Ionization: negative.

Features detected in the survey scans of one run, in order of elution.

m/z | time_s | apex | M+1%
875.240 | 321 | 1.6e1 | -
805.277 | 321 | 6.1e0 | -
779.321 | 321 | 5.9e0 | -
890.213 | 322 | 1.0e1 | -
761.258 | 322 | 1.7e1 | -
811.278 | 322 | 1.1e1 | -
436.042 | 322 | 4.1e0 | -
117.923 | 323 | 9.1e0 | -
349.187 | 323 | 6.1e0 | -
704.242 | 323 | 1.9e1 | -
654.145 | 323 | 8.1e0 | -
760.272 | 324 | 7.0e0 | -
179.104 | 324 | 2.1e1 | -
117.929 | 324 | 1.7e1 | -
611.102 | 324 | 1.6e1 | -
118.994 | 324 | 7.2e0 | -
795.248 | 324 | 6.1e0 | -
114.999 | 324 | 5.1e0 | -
103.916 | 325 | 1.0e1 | -
656.097 | 326 | 1.6e1 | -
190.920 | 326 | 6.1e0 | -
750.019 | 326 | 3.0e0 | -
577.304 | 326 | 1.1e1 | -
483.117 | 326 | 4.1e0 | -
690.071 | 327 | 3.1e1 | -
145.931 | 327 | 8.1e0 | -
409.189 | 327 | 6.1e0 | -
711.091 | 327 | 4.9e0 | -
678.131 | 328 | 2.2e1 | -
100.932 | 328 | 1.0e1 | -
162.980 | 328 | 1.4e1 | -
823.293 | 328 | 9.1e0 | -
117.929 | 329 | 1.1e1 | -
223.059 | 330 | 1.9e1 | -
146.932 | 330 | 1.3e1 | -
821.301 | 330 | 4.1e0 | -
440.829 | 331 | 3.0e0 | -
206.969 | 331 | 1.6e1 | -
462.078 | 331 | 1.3e1 | -
733.264 | 331 | 9.1e0 | -
102.947 | 332 | 2.5e1 | -
257.126 | 333 | 2.1e1 | -
112.983 | 333 | 8.1e0 | -
144.920 | 333 | 7.8e0 | -
133.015 | 333 | 1.5e1 | -
127.868 | 333 | 5.7e0 | -
183.009 | 334 | 2.0e1 | -
678.129 | 334 | 1.6e1 | -
510.080 | 334 | 1.5e1 | -
401.111 | 334 | 6.1e0 | -
174.874 | 334 | 8.1e0 | -
563.128 | 334 | 3.0e0 | -
757.231 | 335 | 2.4e1 | -
115.918 | 335 | 1.8e1 | -
103.918 | 335 | 1.8e1 | -
133.009 | 335 | 1.4e1 | -
805.252 | 335 | 1.0e1 | -
144.918 | 335 | 7.5e0 | -
490.077 | 336 | 1.5e1 | -
178.977 | 336 | 9.1e0 | -
262.852 | 336 | 6.1e0 | -
677.124 | 337 | 3.9e1 | -
117.923 | 337 | 1.5e1 | -
134.985 | 337 | 1.1e1 | -
457.200 | 337 | 7.1e0 | -
387.157 | 338 | 2.0e1 | -
621.329 | 339 | 1.4e1 | -
146.933 | 339 | 9.1e0 | -
134.894 | 340 | 6.1e0 | -
146.937 | 340 | 1.5e1 | -
745.245 | 341 | 7.0e0 | -
523.330 | 342 | 1.4e1 | -
588.152 | 342 | 1.6e1 | -
587.149 | 344 | 3.3e1 | -
730.042 | 344 | 1.1e1 | -
723.369 | 344 | 9.5e0 | -
367.099 | 345 | 2.1e1 | -
462.077 | 345 | 2.1e1 | -
112.981 | 345 | 1.5e1 | -
118.991 | 345 | 9.3e0 | -
576.137 | 345 | 4.9e0 | -
206.965 | 345 | 1.6e1 | -
607.154 | 345 | 6.0e0 | -
628.110 | 345 | 4.1e0 | -
839.289 | 346 | 2.2e1 | -
690.064 | 346 | 1.2e1 | -
134.981 | 346 | 1.0e1 | -
115.919 | 346 | 1.4e1 | -
587.162 | 347 | 2.4e1 | -
223.057 | 347 | 2.4e1 | -
554.100 | 347 | 7.1e0 | -
795.297 | 347 | 6.1e0 | -
823.276 | 347 | 1.4e1 | -
575.117 | 347 | 7.1e0 | -
778.282 | 348 | 9.1e0 | -
117.923 | 348 | 7.2e0 | -
554.116 | 348 | 6.6e0 | -
677.123 | 348 | 3.4e1 | -
133.010 | 348 | 1.0e1 | -
429.181 | 348 | 4.1e0 | -
